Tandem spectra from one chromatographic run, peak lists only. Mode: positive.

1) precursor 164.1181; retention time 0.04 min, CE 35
moz 45.0333, rel_int 100
moz 91.0541, rel_int 52
moz 108.1461, rel_int 43
moz 46.0368, rel_int 42
moz 88.0212, rel_int 40
moz 42.9365, rel_int 34

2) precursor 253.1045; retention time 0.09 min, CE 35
moz 146.9663, rel_int 100
moz 145.9661, rel_int 73
moz 128.9556, rel_int 68
moz 253.1040, rel_int 63
moz 188.9775, rel_int 60
moz 206.9879, rel_int 50
moz 127.9556, rel_int 46
moz 86.9452, rel_int 33
moz 164.9768, rel_int 31
moz 205.9872, rel_int 29

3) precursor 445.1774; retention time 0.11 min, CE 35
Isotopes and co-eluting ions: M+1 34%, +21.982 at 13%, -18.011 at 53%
moz 219.0568, rel_int 100
moz 245.0724, rel_int 75
moz 201.0461, rel_int 44
moz 445.1768, rel_int 16
moz 291.0779, rel_int 13
moz 273.0672, rel_int 7
moz 83.0853, rel_int 5
moz 59.0603, rel_int 4

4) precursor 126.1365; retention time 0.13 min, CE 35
moz 69.0445, rel_int 100
moz 69.0333, rel_int 83
moz 62.0885, rel_int 81
moz 42.0337, rel_int 67
moz 41.0385, rel_int 66
moz 70.0479, rel_int 64
moz 110.0790, rel_int 49
moz 111.0868, rel_int 48
moz 61.0916, rel_int 39
moz 58.0730, rel_int 31

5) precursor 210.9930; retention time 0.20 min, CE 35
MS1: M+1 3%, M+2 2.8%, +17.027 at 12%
moz 55.0540, rel_int 100
moz 43.0177, rel_int 98
moz 95.0852, rel_int 90
moz 81.0695, rel_int 83
moz 67.0540, rel_int 69
moz 69.0696, rel_int 63
moz 93.0697, rel_int 36
moz 79.0538, rel_int 35
moz 109.9613, rel_int 33
moz 112.1327, rel_int 33

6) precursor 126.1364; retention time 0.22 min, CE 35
moz 62.0884, rel_int 100
moz 69.0444, rel_int 84
moz 110.0790, rel_int 79
moz 69.0332, rel_int 77
moz 41.0385, rel_int 67
moz 70.0479, rel_int 61
moz 42.0336, rel_int 58
moz 58.0731, rel_int 53
moz 111.0868, rel_int 45
moz 57.0697, rel_int 33

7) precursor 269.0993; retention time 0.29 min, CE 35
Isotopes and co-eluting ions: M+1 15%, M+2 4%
moz 88.0753, rel_int 100
moz 242.0706, rel_int 76
moz 95.0853, rel_int 47
moz 214.0402, rel_int 38
moz 57.0697, rel_int 36
moz 145.9666, rel_int 36
moz 127.9556, rel_int 31
moz 152.0161, rel_int 29
moz 179.9969, rel_int 29
moz 63.9681, rel_int 28

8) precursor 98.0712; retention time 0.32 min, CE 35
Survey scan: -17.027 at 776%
moz 57.0445, rel_int 100
moz 98.0711, rel_int 66
moz 42.0337, rel_int 41
moz 43.0177, rel_int 36
moz 70.0479, rel_int 26

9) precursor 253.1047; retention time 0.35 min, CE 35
moz 146.9664, rel_int 100
moz 145.9661, rel_int 79
moz 128.9558, rel_int 74
moz 188.9775, rel_int 65
moz 127.9556, rel_int 64
moz 253.1040, rel_int 63
moz 206.9878, rel_int 57
moz 86.9453, rel_int 45
moz 164.9769, rel_int 35
moz 187.9765, rel_int 29

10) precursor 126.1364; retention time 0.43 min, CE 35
moz 69.0445, rel_int 100
moz 62.0885, rel_int 92
moz 69.0332, rel_int 80
moz 58.0650, rel_int 64
moz 111.0869, rel_int 63
moz 70.0479, rel_int 62
moz 41.0385, rel_int 61
moz 57.0696, rel_int 50
moz 42.0338, rel_int 49
moz 61.0917, rel_int 39

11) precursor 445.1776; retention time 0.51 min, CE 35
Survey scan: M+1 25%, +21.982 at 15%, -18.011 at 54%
moz 219.0569, rel_int 100
moz 245.0726, rel_int 81
moz 201.0462, rel_int 45
moz 291.0782, rel_int 17
moz 445.1770, rel_int 12
moz 273.0676, rel_int 5
moz 83.0853, rel_int 5

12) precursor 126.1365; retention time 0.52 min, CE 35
moz 62.0884, rel_int 100
moz 69.0332, rel_int 95
moz 111.0869, rel_int 74
moz 70.0479, rel_int 72
moz 69.0445, rel_int 66
moz 110.0789, rel_int 64
moz 41.0385, rel_int 63
moz 42.0337, rel_int 47
moz 57.0697, rel_int 43
moz 58.0542, rel_int 35

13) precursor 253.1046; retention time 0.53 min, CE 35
moz 146.9664, rel_int 100
moz 128.9557, rel_int 81
moz 145.9661, rel_int 78
moz 188.9774, rel_int 70
moz 127.9556, rel_int 60
moz 206.9879, rel_int 56
moz 253.1039, rel_int 53
moz 164.9768, rel_int 41
moz 86.9452, rel_int 34
moz 187.9766, rel_int 28

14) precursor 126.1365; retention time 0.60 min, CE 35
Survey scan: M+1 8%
moz 62.0884, rel_int 100
moz 69.0444, rel_int 96
moz 111.0867, rel_int 92
moz 110.0788, rel_int 84
moz 69.0332, rel_int 75
moz 70.0479, rel_int 70
moz 42.0337, rel_int 44
moz 84.0804, rel_int 42
moz 61.0917, rel_int 41
moz 58.0729, rel_int 35

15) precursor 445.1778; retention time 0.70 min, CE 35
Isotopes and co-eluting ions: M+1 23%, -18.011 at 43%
moz 219.0567, rel_int 100
moz 245.0724, rel_int 89
moz 201.0461, rel_int 47
moz 445.1767, rel_int 17
moz 291.0781, rel_int 16
moz 273.0674, rel_int 8
moz 83.0853, rel_int 6

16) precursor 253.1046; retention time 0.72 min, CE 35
moz 146.9663, rel_int 100
moz 128.9556, rel_int 80
moz 145.9661, rel_int 75
moz 188.9773, rel_int 74
moz 253.1039, rel_int 71
moz 206.9878, rel_int 69
moz 127.9555, rel_int 52
moz 86.9452, rel_int 40
moz 164.9771, rel_int 40
moz 187.9766, rel_int 30

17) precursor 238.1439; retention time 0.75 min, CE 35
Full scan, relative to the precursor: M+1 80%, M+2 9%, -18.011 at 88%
moz 149.0957, rel_int 100
moz 102.0910, rel_int 62
moz 121.0643, rel_int 42
moz 220.1328, rel_int 19
moz 44.0493, rel_int 16
moz 238.1435, rel_int 15
moz 109.0643, rel_int 14
moz 72.0441, rel_int 11
moz 87.0439, rel_int 10
moz 62.0599, rel_int 9

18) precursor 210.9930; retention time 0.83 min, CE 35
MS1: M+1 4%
moz 81.0696, rel_int 100
moz 43.0177, rel_int 100
moz 55.0540, rel_int 96
moz 67.0540, rel_int 91
moz 69.0697, rel_int 76
moz 95.0852, rel_int 67
moz 57.0697, rel_int 59
moz 83.0854, rel_int 43
moz 93.0695, rel_int 38
moz 113.9723, rel_int 36

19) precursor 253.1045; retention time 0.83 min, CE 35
moz 146.9663, rel_int 100
moz 253.1041, rel_int 76
moz 145.9661, rel_int 72
moz 128.9557, rel_int 63
moz 188.9775, rel_int 55
moz 206.9878, rel_int 47
moz 127.9556, rel_int 40
moz 238.0806, rel_int 30
moz 86.9453, rel_int 27
moz 164.9771, rel_int 27

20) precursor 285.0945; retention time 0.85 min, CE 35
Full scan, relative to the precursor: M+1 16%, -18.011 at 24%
moz 285.0941, rel_int 100
moz 268.0909, rel_int 61
moz 253.0676, rel_int 44
moz 212.8981, rel_int 19
moz 261.2721, rel_int 18
moz 168.8399, rel_int 18
moz 189.8358, rel_int 18
moz 255.1219, rel_int 18
moz 67.0083, rel_int 18
moz 184.8900, rel_int 17

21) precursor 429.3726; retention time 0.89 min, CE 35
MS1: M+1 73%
moz 165.0905, rel_int 100
moz 163.1114, rel_int 18
moz 429.3719, rel_int 14
moz 57.0696, rel_int 11
moz 205.1217, rel_int 11
moz 177.0906, rel_int 11
moz 149.0957, rel_int 10
moz 191.1062, rel_int 10
moz 71.0852, rel_int 7
moz 219.1375, rel_int 6

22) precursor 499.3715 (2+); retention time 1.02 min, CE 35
moz 89.0594, rel_int 100
moz 159.1375, rel_int 58
moz 103.0750, rel_int 50
moz 133.0855, rel_int 38
moz 147.1011, rel_int 31
moz 101.0593, rel_int 26
moz 145.1219, rel_int 21
moz 173.1533, rel_int 20
moz 101.0957, rel_int 19
moz 115.1114, rel_int 17

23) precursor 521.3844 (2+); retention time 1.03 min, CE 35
moz 89.0593, rel_int 100
moz 503.4083, rel_int 66
moz 159.1375, rel_int 48
moz 103.0749, rel_int 47
moz 133.0854, rel_int 37
moz 147.1011, rel_int 31
moz 485.3973, rel_int 30
moz 145.1219, rel_int 22
moz 101.0593, rel_int 20
moz 467.3874, rel_int 18

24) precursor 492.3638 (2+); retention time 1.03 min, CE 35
moz 89.0594, rel_int 100
moz 103.0751, rel_int 50
moz 159.1378, rel_int 45
moz 133.0857, rel_int 42
moz 147.1014, rel_int 30
moz 145.1221, rel_int 22
moz 101.0595, rel_int 21
moz 101.0958, rel_int 17
moz 203.1641, rel_int 17
moz 87.0438, rel_int 16

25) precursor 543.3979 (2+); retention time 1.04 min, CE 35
moz 89.0594, rel_int 100
moz 133.0855, rel_int 47
moz 159.1375, rel_int 40
moz 103.0750, rel_int 35
moz 543.4000, rel_int 33
moz 147.1012, rel_int 22
moz 145.1218, rel_int 21
moz 191.1273, rel_int 20
moz 178.2920, rel_int 20
moz 101.0594, rel_int 19

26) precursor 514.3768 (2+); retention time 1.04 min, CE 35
moz 89.0593, rel_int 100
moz 159.1375, rel_int 40
moz 103.0749, rel_int 40
moz 133.0855, rel_int 37
moz 101.0593, rel_int 24
moz 147.1011, rel_int 23
moz 145.1219, rel_int 19
moz 101.0957, rel_int 15
moz 87.0437, rel_int 15
moz 191.1273, rel_int 14

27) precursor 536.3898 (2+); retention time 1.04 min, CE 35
moz 89.0594, rel_int 100
moz 133.0855, rel_int 45
moz 159.1375, rel_int 41
moz 103.0750, rel_int 35
moz 147.1012, rel_int 22
moz 145.1219, rel_int 21
moz 101.0593, rel_int 17
moz 191.1273, rel_int 16
moz 87.0437, rel_int 16
moz 203.1636, rel_int 15

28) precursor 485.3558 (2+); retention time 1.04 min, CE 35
moz 89.0593, rel_int 100
moz 133.0855, rel_int 47
moz 159.1374, rel_int 33
moz 103.0749, rel_int 33
moz 145.1219, rel_int 22
moz 87.0437, rel_int 20
moz 147.1012, rel_int 18
moz 101.0593, rel_int 18
moz 178.2892, rel_int 18
moz 467.3869, rel_int 17

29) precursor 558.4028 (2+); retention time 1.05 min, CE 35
moz 89.0593, rel_int 100
moz 133.0854, rel_int 46
moz 178.2896, rel_int 39
moz 103.0749, rel_int 26
moz 147.1010, rel_int 23
moz 159.1375, rel_int 23
moz 145.1219, rel_int 19
moz 101.0594, rel_int 17
moz 177.1115, rel_int 15
moz 87.0437, rel_int 15

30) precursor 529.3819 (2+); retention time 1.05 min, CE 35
moz 89.0593, rel_int 100
moz 178.2859, rel_int 45
moz 133.0854, rel_int 39
moz 103.0748, rel_int 27
moz 159.1375, rel_int 20
moz 145.1218, rel_int 19
moz 101.0593, rel_int 18
moz 147.1009, rel_int 16
moz 191.1271, rel_int 14
moz 177.1117, rel_int 14

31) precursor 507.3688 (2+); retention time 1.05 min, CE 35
moz 178.2907, rel_int 100
moz 89.0594, rel_int 59
moz 133.0855, rel_int 27
moz 147.1014, rel_int 23
moz 101.0595, rel_int 22
moz 159.1375, rel_int 18
moz 103.0753, rel_int 16
moz 203.1632, rel_int 15
moz 191.1274, rel_int 15
moz 642.4910, rel_int 15

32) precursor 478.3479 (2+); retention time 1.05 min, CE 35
moz 89.0593, rel_int 100
moz 178.2846, rel_int 76
moz 178.2946, rel_int 48
moz 133.0856, rel_int 37
moz 101.0596, rel_int 24
moz 498.4277, rel_int 19
moz 103.0748, rel_int 19
moz 87.0438, rel_int 17
moz 145.1224, rel_int 16
moz 168.3851, rel_int 16

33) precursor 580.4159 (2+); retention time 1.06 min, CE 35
moz 89.0593, rel_int 100
moz 133.0855, rel_int 62
moz 149.6153, rel_int 60
moz 149.6032, rel_int 49
moz 376.8013, rel_int 48
moz 944.1198, rel_int 44
moz 149.6288, rel_int 44
moz 208.0248, rel_int 43
moz 726.4338, rel_int 43
moz 1063.9055, rel_int 42

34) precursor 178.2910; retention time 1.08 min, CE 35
moz 91.0538, rel_int 100
moz 56.0495, rel_int 36
moz 96.1105, rel_int 34
moz 168.9850, rel_int 34
moz 43.9946, rel_int 32
moz 101.0565, rel_int 30
moz 146.0894, rel_int 30

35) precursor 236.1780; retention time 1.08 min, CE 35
moz 86.0961, rel_int 100
moz 87.0994, rel_int 51
moz 58.0649, rel_int 5

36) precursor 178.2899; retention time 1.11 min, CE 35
moz 91.0541, rel_int 100
moz 58.0648, rel_int 60
moz 51.0482, rel_int 60
moz 153.0217, rel_int 59
moz 140.1388, rel_int 58
moz 88.0213, rel_int 53
moz 64.9214, rel_int 48
moz 61.9903, rel_int 45
moz 47.9332, rel_int 42

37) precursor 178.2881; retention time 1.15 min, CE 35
moz 91.0541, rel_int 100
moz 45.0334, rel_int 73
moz 86.9672, rel_int 72
moz 58.0649, rel_int 60
moz 114.0906, rel_int 60
moz 161.9895, rel_int 55

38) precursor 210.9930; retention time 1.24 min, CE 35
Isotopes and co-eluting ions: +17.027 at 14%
moz 81.0695, rel_int 100
moz 67.0538, rel_int 93
moz 95.0852, rel_int 76
moz 43.0178, rel_int 71
moz 55.0541, rel_int 66
moz 93.0695, rel_int 64
moz 91.0540, rel_int 52
moz 57.9775, rel_int 40
moz 105.0695, rel_int 38
moz 155.0860, rel_int 37

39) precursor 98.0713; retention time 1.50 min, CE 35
moz 93.0084, rel_int 100
moz 41.3796, rel_int 97
moz 45.8375, rel_int 76

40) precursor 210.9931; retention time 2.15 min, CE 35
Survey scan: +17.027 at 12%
moz 81.0696, rel_int 100
moz 95.0852, rel_int 89
moz 67.0540, rel_int 87
moz 43.0177, rel_int 84
moz 55.0541, rel_int 61
moz 69.0696, rel_int 49
moz 91.0540, rel_int 43
moz 81.0444, rel_int 36
moz 60.9459, rel_int 34
moz 170.0710, rel_int 34

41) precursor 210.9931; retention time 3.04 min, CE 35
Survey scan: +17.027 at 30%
moz 55.0540, rel_int 100
moz 81.0444, rel_int 91
moz 95.0854, rel_int 84
moz 67.0540, rel_int 70
moz 41.0385, rel_int 64
moz 79.0539, rel_int 62
moz 62.0793, rel_int 61
moz 81.0696, rel_int 60
moz 93.0695, rel_int 60
moz 167.1666, rel_int 60

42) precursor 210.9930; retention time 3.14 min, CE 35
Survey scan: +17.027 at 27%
moz 55.0540, rel_int 100
moz 67.0540, rel_int 74
moz 43.0177, rel_int 71
moz 45.0482, rel_int 61
moz 95.0852, rel_int 60
moz 69.0696, rel_int 57
moz 77.0333, rel_int 57

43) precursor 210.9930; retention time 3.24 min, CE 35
moz 81.0695, rel_int 100
moz 95.0850, rel_int 98
moz 57.0630, rel_int 59
moz 194.2437, rel_int 59

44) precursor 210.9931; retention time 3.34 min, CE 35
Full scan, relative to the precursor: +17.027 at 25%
moz 55.0540, rel_int 100
moz 67.0540, rel_int 80
moz 43.0177, rel_int 75
moz 81.0697, rel_int 68
moz 95.0852, rel_int 67
moz 127.9797, rel_int 41
moz 62.0117, rel_int 40
moz 97.0643, rel_int 36
moz 88.1048, rel_int 36
moz 51.0482, rel_int 33

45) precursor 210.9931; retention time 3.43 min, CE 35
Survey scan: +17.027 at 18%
moz 67.0539, rel_int 100
moz 43.0177, rel_int 89
moz 55.0540, rel_int 84
moz 95.0851, rel_int 80
moz 81.0696, rel_int 74
moz 69.0696, rel_int 48
moz 79.0539, rel_int 43
moz 83.0852, rel_int 41
moz 91.0539, rel_int 40
moz 171.8728, rel_int 38

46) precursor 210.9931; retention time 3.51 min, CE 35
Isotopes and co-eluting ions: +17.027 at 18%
moz 55.0540, rel_int 100
moz 81.0696, rel_int 92
moz 95.0851, rel_int 88
moz 93.0696, rel_int 59
moz 43.0177, rel_int 57
moz 67.0541, rel_int 53
moz 69.0696, rel_int 52
moz 109.1008, rel_int 47
moz 153.1756, rel_int 39
moz 79.0537, rel_int 34

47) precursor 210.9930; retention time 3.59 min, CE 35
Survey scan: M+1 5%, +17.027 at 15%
moz 43.0177, rel_int 100
moz 95.0853, rel_int 97
moz 55.0540, rel_int 95
moz 81.0696, rel_int 92
moz 67.0541, rel_int 76
moz 119.0851, rel_int 64
moz 69.0696, rel_int 60
moz 57.0697, rel_int 47
moz 93.8567, rel_int 41
moz 85.9451, rel_int 40

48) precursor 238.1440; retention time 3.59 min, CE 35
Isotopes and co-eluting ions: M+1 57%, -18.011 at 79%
moz 149.0957, rel_int 100
moz 102.0909, rel_int 53
moz 121.0643, rel_int 42
moz 220.1326, rel_int 24
moz 62.0598, rel_int 17
moz 109.0644, rel_int 17
moz 72.0441, rel_int 12
moz 175.0989, rel_int 10
moz 70.0647, rel_int 10
moz 44.0493, rel_int 9

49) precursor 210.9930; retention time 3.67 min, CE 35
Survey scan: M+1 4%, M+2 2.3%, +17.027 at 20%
moz 55.0540, rel_int 100
moz 95.0852, rel_int 96
moz 81.0696, rel_int 84
moz 67.0540, rel_int 66
moz 43.0177, rel_int 62
moz 41.0384, rel_int 39
moz 93.0696, rel_int 37
moz 83.0856, rel_int 36
moz 69.0696, rel_int 33
moz 122.8575, rel_int 33

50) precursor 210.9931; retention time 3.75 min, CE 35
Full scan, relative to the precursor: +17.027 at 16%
moz 81.0695, rel_int 100
moz 55.0539, rel_int 86
moz 43.0176, rel_int 84
moz 67.0539, rel_int 80
moz 95.0853, rel_int 68
moz 69.0696, rel_int 43
moz 109.1007, rel_int 39
moz 57.0697, rel_int 37
moz 93.0695, rel_int 34
moz 55.0554, rel_int 31

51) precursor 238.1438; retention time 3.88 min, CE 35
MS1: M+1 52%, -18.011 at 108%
moz 149.0956, rel_int 100
moz 102.0909, rel_int 62
moz 121.0643, rel_int 41
moz 109.0644, rel_int 19
moz 220.1325, rel_int 17
moz 44.0493, rel_int 15
moz 62.0597, rel_int 12
moz 72.0440, rel_int 12
moz 238.1427, rel_int 11
moz 175.0985, rel_int 8

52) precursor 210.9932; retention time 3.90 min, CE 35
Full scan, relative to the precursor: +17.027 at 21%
moz 95.0852, rel_int 100
moz 67.0540, rel_int 92
moz 55.0541, rel_int 85
moz 81.0697, rel_int 81
moz 43.0177, rel_int 71
moz 69.0696, rel_int 51
moz 83.0852, rel_int 48
moz 57.0695, rel_int 38
moz 51.9222, rel_int 37
moz 197.0707, rel_int 36

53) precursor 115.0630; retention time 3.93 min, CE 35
moz 44.0492, rel_int 100
moz 45.0526, rel_int 76
moz 45.0463, rel_int 12
moz 115.0628, rel_int 9
moz 43.0289, rel_int 8

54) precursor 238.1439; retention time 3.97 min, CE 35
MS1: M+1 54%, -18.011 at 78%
moz 149.0956, rel_int 100
moz 102.0910, rel_int 69
moz 121.0644, rel_int 54
moz 220.1324, rel_int 16
moz 44.0493, rel_int 15
moz 62.0597, rel_int 14
moz 238.1430, rel_int 13
moz 72.0441, rel_int 12
moz 175.0985, rel_int 11
moz 109.0645, rel_int 10

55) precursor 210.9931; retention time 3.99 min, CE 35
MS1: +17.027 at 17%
moz 67.0540, rel_int 100
moz 55.0540, rel_int 93
moz 43.0177, rel_int 92
moz 81.0696, rel_int 84
moz 57.0697, rel_int 79
moz 95.0851, rel_int 58
moz 128.1074, rel_int 51
moz 151.1110, rel_int 50
moz 151.1228, rel_int 48
moz 96.9479, rel_int 46

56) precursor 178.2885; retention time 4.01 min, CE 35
moz 69.0332, rel_int 100
moz 45.0334, rel_int 98
moz 91.0539, rel_int 96
moz 120.0805, rel_int 81
moz 82.0219, rel_int 79

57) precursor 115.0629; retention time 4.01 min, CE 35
moz 44.0493, rel_int 100
moz 45.0526, rel_int 79
moz 45.0463, rel_int 14
moz 115.0629, rel_int 8
moz 43.0289, rel_int 8

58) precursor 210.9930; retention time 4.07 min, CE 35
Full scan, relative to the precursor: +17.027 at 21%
moz 67.0540, rel_int 100
moz 81.0697, rel_int 98
moz 95.0853, rel_int 93
moz 43.0177, rel_int 88
moz 69.0695, rel_int 69
moz 83.0852, rel_int 60
moz 59.0488, rel_int 56
moz 41.0384, rel_int 52
moz 54.9523, rel_int 49
moz 200.2214, rel_int 46

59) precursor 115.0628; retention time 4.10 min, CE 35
moz 44.0493, rel_int 100
moz 45.0526, rel_int 68
moz 45.0463, rel_int 10
moz 115.0629, rel_int 9
moz 43.0289, rel_int 7

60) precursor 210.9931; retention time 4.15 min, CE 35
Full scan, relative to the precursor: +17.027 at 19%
moz 43.0177, rel_int 100
moz 81.0696, rel_int 84
moz 67.0540, rel_int 76
moz 85.0545, rel_int 65
moz 159.9861, rel_int 59
moz 70.0647, rel_int 55

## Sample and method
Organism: Homo sapiens
MS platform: Thermo Orbitrap Fusion Lumos Tribrid
Sample: clinical group: leukemia, long-term responder to CD19 CAR T therapy; time: day 28 after CAR T infusion; material: bone marrow serum; treatment: CD19 CAR T cell therapy; method: HILIC positive; outcome: Long-term responders
Project: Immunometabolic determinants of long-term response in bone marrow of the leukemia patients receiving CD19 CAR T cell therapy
